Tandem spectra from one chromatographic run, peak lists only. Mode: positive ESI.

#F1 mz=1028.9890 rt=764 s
BIG PEAKS [50-100%]: 289.216	418.293 | MID-SIZE PEAKS [10-50%]: 290.218	419.298	495.324 | SMALL PEAKS [0-10%]: 156.101	225.159	227.180	263.199	273.163	277.194	377.249	381.256	496.324

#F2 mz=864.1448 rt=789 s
BIG PEAKS [50-100%]: 303.232 | MID-SIZE PEAKS [10-50%]: 304.235	432.310 | SMALL PEAKS [0-10%]: 156.103	433.313

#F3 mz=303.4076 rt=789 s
BIG PEAKS [50-100%]: 173.129	174.140	175.149	215.179 | MID-SIZE PEAKS [10-50%]: 187.150	263.199

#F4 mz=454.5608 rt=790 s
BIG PEAKS [50-100%]: 325.213 | MID-SIZE PEAKS [10-50%]: 284.160	326.218	341.176	342.183 | SMALL PEAKS [0-10%]: 152.068	164.066	299.188	340.226

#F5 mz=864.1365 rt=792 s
BIG PEAKS [50-100%]: 303.233 | MID-SIZE PEAKS [10-50%]: 304.236	432.310 | SMALL PEAKS [0-10%]: 156.103	433.313

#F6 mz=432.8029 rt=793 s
BIG PEAKS [50-100%]: 303.232 | MID-SIZE PEAKS [10-50%]: 175.148	304.235 | SMALL PEAKS [0-10%]: 147.118	156.103

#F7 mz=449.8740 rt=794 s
BIG PEAKS [50-100%]: 303.231 | MID-SIZE PEAKS [10-50%]: 156.102	175.148	285.227	304.236	341.178	342.180 | SMALL PEAKS [0-10%]: 147.116	173.132	189.165	201.164	209.086	229.156	325.215

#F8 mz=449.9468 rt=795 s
BIG PEAKS [50-100%]: 432.311 | MID-SIZE PEAKS [10-50%]: 303.231	433.314 | SMALL PEAKS [0-10%]: 175.150	209.083	304.235	325.212	341.179	342.180

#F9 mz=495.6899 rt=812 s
BIG PEAKS [50-100%]: 183.117	195.116	207.117	221.134	233.132	235.147	245.132	247.148	249.162	261.163	287.178	343.239 | MID-SIZE PEAKS [10-50%]: 193.102	209.133

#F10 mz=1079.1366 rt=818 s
BIG PEAKS [50-100%]: 553.326 | MID-SIZE PEAKS [10-50%]: 495.323	496.326	554.328 | SMALL PEAKS [0-10%]: 237.163	251.177	309.183	327.207	329.226	341.358	357.259	449.321	497.330	551.311

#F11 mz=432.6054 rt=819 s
BIG PEAKS [50-100%]: 303.231 | MID-SIZE PEAKS [10-50%]: 175.148	304.234 | SMALL PEAKS [0-10%]: 147.118	156.102	157.105	165.128	173.134	176.152	189.164	195.139	261.184	285.221	286.220

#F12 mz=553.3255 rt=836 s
BIG PEAKS [50-100%]: 553.326 | MID-SIZE PEAKS [10-50%]: 495.320	535.318 | SMALL PEAKS [0-10%]: 423.188	491.324	536.319	551.312	551.356

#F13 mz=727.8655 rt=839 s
BIG PEAKS [50-100%]: 586.516	587.522 | MID-SIZE PEAKS [10-50%]: 285.258	302.283	550.496	568.507	569.509	588.526 | SMALL PEAKS [0-10%]: 292.261	303.286	344.296	362.305	363.306	495.327

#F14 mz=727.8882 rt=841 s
BIG PEAKS [50-100%]: 586.517 | MID-SIZE PEAKS [10-50%]: 285.257	302.283	362.303	550.500	568.507	569.509	587.520	588.526 | SMALL PEAKS [0-10%]: 266.249	292.262	363.308	551.500	570.520

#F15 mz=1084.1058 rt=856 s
BIG PEAKS [50-100%]: 553.327 | MID-SIZE PEAKS [10-50%]: 554.330	555.331 | SMALL PEAKS [0-10%]: 495.325

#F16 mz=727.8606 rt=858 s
BIG PEAKS [50-100%]: 586.517 | MID-SIZE PEAKS [10-50%]: 285.257	302.283	362.303	550.496	568.507	569.508	587.519 | SMALL PEAKS [0-10%]: 266.250	363.309	551.503	588.530	648.470	709.525

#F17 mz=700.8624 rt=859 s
BIG PEAKS [50-100%]: 559.506 | MID-SIZE PEAKS [10-50%]: 560.510	561.515 | SMALL PEAKS [0-10%]: 261.254	263.235	279.267	306.280	554.489	572.505	573.506	586.515

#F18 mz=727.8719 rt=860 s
BIG PEAKS [50-100%]: 586.517	587.522 | MID-SIZE PEAKS [10-50%]: 207.212	285.258	302.286	362.304	550.494	568.508	569.510	588.525 | SMALL PEAKS [0-10%]: 266.249	570.514	649.478	709.525

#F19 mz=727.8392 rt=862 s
BIG PEAKS [50-100%]: 586.517 | MID-SIZE PEAKS [10-50%]: 285.257	302.281	362.305	550.495	568.507	569.510	587.520	588.523 | SMALL PEAKS [0-10%]: 249.219	292.263	363.308	559.510	570.517

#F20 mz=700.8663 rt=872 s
BIG PEAKS [50-100%]: 559.506 | MID-SIZE PEAKS [10-50%]: 560.509	561.511 | SMALL PEAKS [0-10%]: 279.273	306.279	395.257	438.294	572.499

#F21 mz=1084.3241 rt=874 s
BIG PEAKS [50-100%]: 553.328 | MID-SIZE PEAKS [10-50%]: 491.327	554.331 | SMALL PEAKS [0-10%]: 492.329	509.335	535.317	555.333

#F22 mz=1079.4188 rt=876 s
BIG PEAKS [50-100%]: 553.328 | MID-SIZE PEAKS [10-50%]: 491.326	554.330 | SMALL PEAKS [0-10%]: 269.153	492.332	495.324	496.326	535.315	555.334

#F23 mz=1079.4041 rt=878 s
BIG PEAKS [50-100%]: 553.328 | MID-SIZE PEAKS [10-50%]: 491.327	495.323	554.330 | SMALL PEAKS [0-10%]: 496.328	509.338	513.334	535.316	555.333

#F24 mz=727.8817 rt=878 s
BIG PEAKS [50-100%]: 586.518 | MID-SIZE PEAKS [10-50%]: 285.257	362.306	553.326	568.506	569.511	587.522	588.526 | SMALL PEAKS [0-10%]: 286.261	292.261	302.282	550.497	554.329	570.508

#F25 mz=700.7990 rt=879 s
BIG PEAKS [50-100%]: 559.507 | MID-SIZE PEAKS [10-50%]: 560.511	561.511	586.517 | SMALL PEAKS [0-10%]: 306.280	359.115	554.493	572.487	572.508	573.501

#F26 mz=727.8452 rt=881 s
BIG PEAKS [50-100%]: 586.517 | MID-SIZE PEAKS [10-50%]: 285.257	302.284	362.305	550.497	568.506	587.520 | SMALL PEAKS [0-10%]: 266.247	293.267	344.295	551.499	569.511	570.516	588.524

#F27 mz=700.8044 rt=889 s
BIG PEAKS [50-100%]: 559.506 | MID-SIZE PEAKS [10-50%]: 306.279	560.510	561.514 | SMALL PEAKS [0-10%]: 279.269	285.260	395.255	559.346	562.520	572.502	573.509	637.525	674.510

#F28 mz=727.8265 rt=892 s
BIG PEAKS [50-100%]: 586.518 | MID-SIZE PEAKS [10-50%]: 285.256	302.283	362.306	550.496	568.507	569.509	587.521	588.527 | SMALL PEAKS [0-10%]: 207.210	292.264	363.310	551.499	674.511

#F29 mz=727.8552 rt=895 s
BIG PEAKS [50-100%]: 586.517 | MID-SIZE PEAKS [10-50%]: 285.256	362.303	550.496	568.506	569.511	587.520	588.526 | SMALL PEAKS [0-10%]: 207.210	266.246	302.283	363.306	541.445	551.497

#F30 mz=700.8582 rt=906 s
BIG PEAKS [50-100%]: 559.507 | MID-SIZE PEAKS [10-50%]: 560.509	561.515 | SMALL PEAKS [0-10%]: 261.258	263.238	279.270	302.284	306.280	395.253	563.510	572.504	573.506

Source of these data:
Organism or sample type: Sorangium cellulosum
MS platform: maXis 4G
Study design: Method development for SPL-MS2, a data acquisition approach for LC-MS2 of myxobacterial extracts, compared with standard auto-MS2. Two Sorangium cellulosum strains were grown in several media, and extracts pooled from three biological replicates were measured in technical triplicate, together with medium blanks.
Strain: So ce38
Method: auto-MS2
Extract: culture extract
Medium: H medium
Study: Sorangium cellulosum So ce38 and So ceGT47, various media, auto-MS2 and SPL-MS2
